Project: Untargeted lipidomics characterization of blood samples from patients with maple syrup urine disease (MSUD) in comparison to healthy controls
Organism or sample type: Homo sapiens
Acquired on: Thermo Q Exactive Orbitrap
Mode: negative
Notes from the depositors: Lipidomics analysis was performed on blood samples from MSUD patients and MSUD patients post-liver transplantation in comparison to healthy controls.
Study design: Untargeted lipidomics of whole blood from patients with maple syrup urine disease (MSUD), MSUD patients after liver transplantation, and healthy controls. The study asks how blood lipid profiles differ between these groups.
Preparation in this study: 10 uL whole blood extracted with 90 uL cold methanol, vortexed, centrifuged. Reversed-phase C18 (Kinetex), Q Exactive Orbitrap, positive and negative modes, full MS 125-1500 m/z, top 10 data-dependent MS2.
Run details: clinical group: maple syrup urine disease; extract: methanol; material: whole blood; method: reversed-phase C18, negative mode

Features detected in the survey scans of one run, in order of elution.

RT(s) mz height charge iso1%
11 329.0306 4.8e7 1 11
11 611.1452 2.9e7 1 25
11 291.0836 2.1e7 - -
11 348.0011 1.5e7 - -
11 305.0692 8.6e6 2 23
11 347.0036 3.5e6 - -
11 338.9892 2.3e6 - -
12 313.0532 4.7e7 1 19
12 306.0770 2.4e7 1 10
12 347.0403 2.2e7 1 11
12 167.0202 1.7e7 1 5
12 146.0449 1.0e7 - -
12 346.0563 9.6e6 1 10
12 351.0109 9.3e6 - -
12 335.0353 8.6e6 - -
12 164.0107 8.1e6 2 10
12 195.0505 6.3e6 - -
12 156.0218 5.4e6 - -
12 366.9868 4.1e6 1 8
12 132.0291 4.0e6 - -
12 343.9953 4.0e6 - -
12 377.0863 3.9e6 - -
12 187.0064 3.6e6 - -
12 133.0131 3.3e6 - -
12 633.1278 3.0e6 1 24
12 128.0341 2.7e6 - -
12 649.1005 2.5e6 1 33
12 328.0591 1.9e6 - -
12 168.9899 1.3e6 - -
12 369.9833 1.3e6 - -
12 353.0072 1.2e6 - -
12 352.9971 1.2e6 - -
12 671.0839 1.2e6 - -
12 259.0227 1.2e6 - -
12 369.0223 1.1e6 - -
12 404.9991 1.1e6 - -
12 362.0514 1.1e6 - -
12 687.0566 1.0e6 - -
12 385.9576 9.3e5 - -
12 172.9907 8.4e5 - -
12 272.0893 7.7e5 - -
12 165.0396 6.1e5 - -
12 136.8904 5.7e5 - -
12 460.1766 5.1e5 - -
12 149.0446 4.3e5 - -
12 224.0618 3.9e5 - -
12 426.0228 3.6e5 - -
14 215.0326 5.4e7 1 6
14 179.0556 4.4e6 1 7
14 145.0609 3.3e6 - -
14 135.0302 2.2e6 - -
14 344.0331 1.3e6 - -
14 384.9966 1.1e6 - -
14 154.0614 9.1e5 - -
14 129.0546 8.3e5 - -
14 448.9888 7.9e5 - -
14 433.0129 7.4e5 - -
14 180.0660 6.9e5 - -
14 203.0205 5.6e5 - -
14 267.0737 5.2e5 - -
14 168.0271 4.7e5 - -
14 243.0625 4.4e5 - -
14 229.0581 4.1e5 - -
14 360.9717 3.2e5 - -
14 138.0550 2.9e5 - -
15 130.0863 4.1e6 1 7
15 212.0904 1.9e6 - -
15 132.9453 1.3e6 - -
15 171.0269 1.2e6 - -
15 198.0746 1.0e6 - -
15 178.9722 8.3e5 - -
15 264.9525 7.8e5 - -
15 296.9531 7.5e5 - -
15 161.0448 5.8e5 - -
15 214.0486 5.0e5 - -
15 223.0824 4.8e5 - -
15 227.0651 4.7e5 - -
15 386.8602 4.6e5 - -
15 134.9423 4.6e5 - -
15 376.9457 4.2e5 - -
15 302.9089 3.7e5 - -
15 464.9639 3.7e5 - -
15 198.9753 3.4e5 - -
15 200.0549 3.4e5 - -
15 286.9347 2.5e5 - -
15 280.9793 2.4e5 - -
15 466.9995 2.4e5 - -
16 223.0198 2.0e6 1 8
16 239.0775 1.4e6 - -
16 164.0710 1.3e6 - -
16 228.0645 1.2e6 - -
16 410.9040 1.1e6 1 9
16 305.0236 1.1e6 1 9
16 312.9271 9.7e5 - -
16 314.9062 8.8e5 - -
16 394.9298 8.1e5 - -
16 328.9010 7.8e5 - -
16 492.9075 6.2e5 - -
16 194.9461 6.1e5 - -
16 203.0823 5.8e5 - -
16 298.9322 5.1e5 - -
16 330.8983 4.0e5 - -
16 494.9052 3.4e5 - -
16 574.9110 3.1e5 - -
16 672.8876 3.1e5 - -
16 243.0392 2.6e5 - -
17 141.0158 2.3e7 1 4
17 434.9484 5.9e6 1 12
17 336.9715 5.7e6 1 9
17 418.9746 4.1e6 1 10
17 238.9939 3.7e6 1 7
17 320.9974 3.3e6 1 9
17 516.9515 2.7e6 1 15
17 254.9680 2.2e6 1 8
17 403.0007 1.3e6 1 12
17 598.9549 1.3e6 1 15
17 500.9779 1.3e6 1 13
17 508.8811 7.8e5 1 11
17 606.8585 7.0e5 - -
17 590.8848 6.6e5 - -
17 426.8780 6.5e5 - -
17 330.8801 5.2e5 - -
17 412.8833 5.1e5 - -
17 688.8614 4.8e5 - -
17 376.9639 4.5e5 - -
17 608.8573 4.5e5 - -
17 524.8550 4.0e5 - -
17 510.8598 4.0e5 - -
17 622.8323 3.9e5 - -
17 704.8355 3.9e5 - -
17 680.9578 3.8e5 - -
17 428.8755 3.7e5 - -
17 786.8382 3.5e5 - -
17 582.9810 3.4e5 - -
17 592.8828 3.4e5 - -
17 428.8569 3.4e5 - -
17 706.8365 3.0e5 - -
17 526.8528 3.0e5 - -
17 802.8118 2.9e5 - -
17 778.9349 2.8e5 - -
17 690.8626 2.7e5 - -
17 886.8152 2.6e5 - -
17 485.0038 2.6e5 - -
17 804.8130 2.6e5 - -
17 494.8863 2.5e5 - -
17 788.8408 2.4e5 - -
17 948.7957 2.4e5 - -
17 770.8649 2.4e5 - -
17 884.8159 2.4e5 - -
17 868.8409 2.2e5 - -
17 313.1200 2.2e5 - -
19 156.9898 2.6e7 1 4
19 352.9453 4.5e6 1 9
19 450.9224 3.5e6 1 12
19 532.9254 3.3e6 1 13
19 614.9287 2.2e6 1 16
19 169.0649 2.1e6 1 10
19 630.9026 2.1e6 1 19
19 548.8994 1.7e6 1 14
19 712.9059 1.3e6 1 18
19 728.8796 1.1e6 - -
19 646.8766 1.0e6 1 17
19 170.0728 9.3e5 1 12
19 696.9320 8.6e5 1 17
19 392.9380 7.8e5 - -
19 810.8828 7.4e5 - -
19 490.9149 6.7e5 - -
19 654.8638 6.5e5 - -
19 670.8378 6.3e5 - -
19 794.9090 6.3e5 1 19
19 327.0643 6.2e5 - -
19 826.8565 5.9e5 - -
19 730.8786 5.3e5 - -
19 474.9407 5.1e5 - -
19 752.8412 4.9e5 - -
19 185.0964 4.8e5 - -
19 408.9117 4.5e5 - -
19 744.8536 4.2e5 - -
19 572.8606 4.2e5 - -
19 908.8596 4.0e5 - -
19 736.8671 4.0e5 - -
19 768.8153 3.8e5 - -
19 812.8812 3.8e5 - -
19 556.8867 3.7e5 - -
19 311.0904 3.6e5 - -
19 850.8186 3.4e5 - -
19 310.9346 3.4e5 - -
19 892.8866 3.4e5 - -
19 294.9605 3.3e5 - -
19 828.8551 3.3e5 - -
19 506.8887 3.2e5 - -
19 834.8444 3.1e5 - -
19 572.9180 3.0e5 - -
19 638.8899 2.8e5 - -
19 588.8921 2.8e5 - -
19 932.8212 2.7e5 - -
19 142.9740 2.7e5 - -
19 243.0752 2.5e5 - -
19 924.8333 2.5e5 - -
19 656.8628 2.4e5 - -
